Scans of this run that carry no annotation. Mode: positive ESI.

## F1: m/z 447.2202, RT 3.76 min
117.0552 11
132.0411 5
137.0907 5
144.0681 7
195.0535 5
199.1235 6
207.1254 5
208.0623 6
214.0649 5
217.1524 5
221.1390 10
239.0961 5
270.1115 5
311.1924 6
317.1579 7
317.1932 48
318.1651 13
318.1960 12
319.1972 6
325.7004 6
335.0810 6
375.1981 438
376.2023 85
377.2017 22
389.2100 16
390.2205 11
401.2148 5
413.1538 7
429.2355 10
436.2744 7
444.2523 6
445.1658 7
445.2457 22
445.2747 15
445.3180 6
447.2204 999

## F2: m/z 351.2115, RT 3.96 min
85.0682 19
86.0550 22
88.0382 15
99.0804 18
101.0591 54
107.0872 39
111.0435 14
111.1046 18
112.0755 33
114.0531 18
123.1158 999
124.1202 36
125.0963 19
129.0546 46
130.0654 20
133.0852 18
143.1048 39
147.0632 116
157.1207 54
170.1158 274
170.1493 27
178.0873 19
188.1248 55
192.1302 26
217.1735 13
231.1590 15
241.1797 16
290.0961 19
298.1500 19
316.1755 856
316.3376 19
317.1787 135
318.1924 15
319.6621 14
334.1857 18
349.2756 16

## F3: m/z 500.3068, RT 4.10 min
83.0846 23
89.0577 24
99.0804 34
103.0387 101
103.0753 109
117.0507 41
117.0901 120
131.0699 999
132.0742 80
133.0844 87
157.1206 21
175.0931 28
175.1332 63
189.1116 365
190.1156 84
191.0875 33
191.1261 26
207.1212 52
219.1220 33
237.1296 61
239.1387 24
247.1550 270
248.1585 31
265.1664 51
277.1674 36
295.1729 49
305.1937 95
306.1963 30
341.1783 30
353.2149 23
363.2383 25
465.2527 21
483.2834 238
484.2841 59
498.2676 21
500.3072 625

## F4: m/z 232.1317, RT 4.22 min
95.0854 19
99.0757 16
101.0992 22
115.0781 13
120.0646 8
152.9418 10
154.0706 17
157.1224 18
173.0467 59
173.0779 38
174.0896 176
179.0690 8
183.0470 21
185.1404 12
186.1551 19
189.0412 13
191.0372 12
191.0576 27
195.1723 16
197.1477 14
202.1039 15
203.1096 526
204.1166 36
205.1143 20
209.0276 10
209.0626 34
215.1636 14
217.1010 37
227.0820 17
232.1320 999

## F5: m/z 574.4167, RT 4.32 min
103.0732 50
115.0776 42
117.0903 187
118.0927 32
131.0681 19
131.1052 16
133.0851 110
147.0998 37
173.1157 20
175.1342 55
176.1343 23
177.0561 22
191.1262 44
205.1435 48
231.1534 28
233.1736 63
249.1760 23
263.1845 32
291.2154 39
296.1549 15
307.2002 19
325.2189 23
337.1047 33
365.1393 23
365.2556 39
371.1147 17
383.2626 38
401.2236 25
557.3893 382
558.3914 101
559.3948 27
571.1893 19
571.3280 31
572.3570 36
572.3884 31
574.4152 999

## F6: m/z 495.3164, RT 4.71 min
89.0608 10
97.0676 10
99.0810 14
103.0384 35
103.0764 62
115.0747 63
117.0907 104
118.0927 12
129.0524 21
129.0883 10
131.0697 999
132.0742 62
133.0847 32
149.0798 19
157.1220 60
161.1178 21
173.1191 10
175.1336 54
189.1118 180
190.1110 25
191.1274 21
207.1217 30
215.1655 12
219.1593 21
231.1550 23
233.1782 13
247.1530 99
248.1574 12
265.1673 11
295.1042 26
305.1945 25
309.2230 12
371.1251 17
481.3386 36

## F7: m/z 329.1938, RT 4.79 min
89.0626 12
99.0426 6
103.0392 13
119.0688 6
133.0851 13
165.0369 5
179.1429 5
189.1654 6
191.0868 5
191.1254 5
196.1694 6
207.1202 5
216.1414 5
223.0468 6
239.1255 5
242.1893 5
243.1316 7
261.0985 6
264.2009 6
271.1877 32
275.3350 8
277.2100 5
288.1154 6
293.1805 8
294.2208 7
295.1879 14
303.2889 6
309.1375 8
310.2354 15
311.1236 6
311.1780 6
313.1385 5
327.0941 6
327.1549 12
327.2127 7
329.1928 999

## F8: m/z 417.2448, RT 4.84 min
89.0586 33
99.0781 33
100.0830 12
107.0687 12
115.0748 35
116.0781 17
117.0901 106
131.0679 18
133.0858 80
134.0839 11
157.1209 63
159.1362 12
175.0958 12
175.1298 46
176.1360 26
177.1122 48
221.1387 15
233.1735 17
234.1866 11
245.1348 11
303.1402 17
359.2391 100
371.2250 51
372.2301 18
373.2307 15
374.2201 12
397.2414 12
398.2582 11
415.1689 11
415.2646 422
415.7313 11
417.2468 999

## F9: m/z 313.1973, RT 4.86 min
105.0312 8
121.0965 6
149.0595 123
149.0845 6
161.1328 6
174.1484 17
186.2262 12
194.1051 8
195.0532 6
202.0718 7
209.1191 6
234.0646 5
253.0993 8
256.0820 6
268.1554 5
271.1521 65
275.1659 5
275.2127 5
277.1848 5
294.1714 6
295.1975 6
311.1797 15
313.1982 999

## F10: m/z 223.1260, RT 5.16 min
107.0810 20
115.0014 15
133.0670 20
135.0465 9
144.0612 28
152.0203 20
152.0566 23
162.0021 15
163.0821 21
165.0565 23
168.0740 20
172.0818 28
173.0470 16
173.0812 72
173.1320 16
174.0864 45
177.1151 22
177.1403 13
178.1210 23
179.1264 19
183.0515 12
183.1085 25
187.0660 16
187.0956 22
191.0535 19
202.1016 458
204.7720 8
207.1321 27
209.0758 27
223.1268 999

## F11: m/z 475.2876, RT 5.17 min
89.0593 11
99.0787 19
103.0406 14
117.0885 15
133.0847 19
157.1215 22
295.1049 10
417.2805 57
431.2629 39
432.2617 15
473.3086 999
475.2882 314

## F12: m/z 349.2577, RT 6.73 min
77.0637 15
81.0690 17
91.0539 19
99.0801 130
102.1017 19
115.0769 59
115.1336 23
116.0852 35
117.0895 999
118.0922 35
135.0031 24
135.0980 17
137.1093 30
146.0999 16
157.1207 192
157.1921 24
158.1270 36
175.1320 524
176.1346 71
205.0817 14
215.1641 18
216.1689 15
233.1722 151
233.2561 19
234.1898 29
251.1860 36
253.0660 17
283.1466 19
291.2153 64
291.2728 18
292.2132 18
309.2182 23
310.8672 14
331.3030 24
332.2876 15
347.1975 17

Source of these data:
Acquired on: maXis
Study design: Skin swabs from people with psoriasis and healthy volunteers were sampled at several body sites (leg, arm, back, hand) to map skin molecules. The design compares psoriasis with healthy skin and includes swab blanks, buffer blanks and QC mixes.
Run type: blank
Data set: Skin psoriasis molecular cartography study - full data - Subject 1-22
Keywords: Skin, Psoriasis
Accession: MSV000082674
